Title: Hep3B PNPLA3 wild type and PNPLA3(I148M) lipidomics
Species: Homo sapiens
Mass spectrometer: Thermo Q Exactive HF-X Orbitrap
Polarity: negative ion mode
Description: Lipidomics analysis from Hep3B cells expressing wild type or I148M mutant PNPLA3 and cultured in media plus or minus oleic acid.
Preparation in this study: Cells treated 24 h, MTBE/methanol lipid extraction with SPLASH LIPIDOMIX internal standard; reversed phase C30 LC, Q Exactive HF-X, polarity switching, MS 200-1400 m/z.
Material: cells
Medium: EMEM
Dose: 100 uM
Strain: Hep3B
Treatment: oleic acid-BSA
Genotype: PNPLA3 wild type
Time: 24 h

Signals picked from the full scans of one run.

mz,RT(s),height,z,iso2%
892.5319,586,1.4e5,1,-
728.6032,586,5.4e4,-,-
780.5182,587,1.7e5,1,-
793.5033,587,1.6e5,1,-
765.5764,587,1.1e5,-,-
1339.7358,587,1.0e5,1,-
1225.7425,587,8.5e4,1,-
794.5570,587,8.0e4,-,-
574.4193,587,7.4e4,-,-
409.3115,587,6.6e4,-,-
1464.0851,587,6.0e4,-,-
312.1719,587,4.2e4,-,-
754.4643,587,4.2e4,-,-
987.4744,587,4.2e4,-,-
911.5081,588,7.6e4,-,-
872.4674,588,5.4e4,-,-
714.5079,589,3.0e5,1,-
805.4838,589,1.0e5,-,-
863.5080,589,6.1e4,-,-
743.6336,589,5.4e4,-,-
736.5581,590,1.6e5,-,-
248.9526,590,7.3e4,-,-
900.5764,590,1.3e5,1,-
904.4872,590,6.6e4,-,-
771.5779,590,5.4e4,-,-
764.5239,591,1.6e5,1,-
889.5195,591,9.0e4,-,-
865.5194,591,4.8e4,-,-
860.5898,592,1.4e5,-,-
901.5058,592,8.3e4,-,-
233.9302,592,7.1e4,-,-
833.5656,592,6.7e4,-,-
787.4751,592,6.4e4,-,-
383.3531,592,6.1e4,-,-
718.5741,592,5.0e4,-,-
997.5175,592,4.7e4,-,-
1019.5087,593,3.5e5,1,18
1768.0753,593,3.2e5,1,55
1013.4922,593,2.3e5,1,-
1613.0625,593,1.5e5,1,54
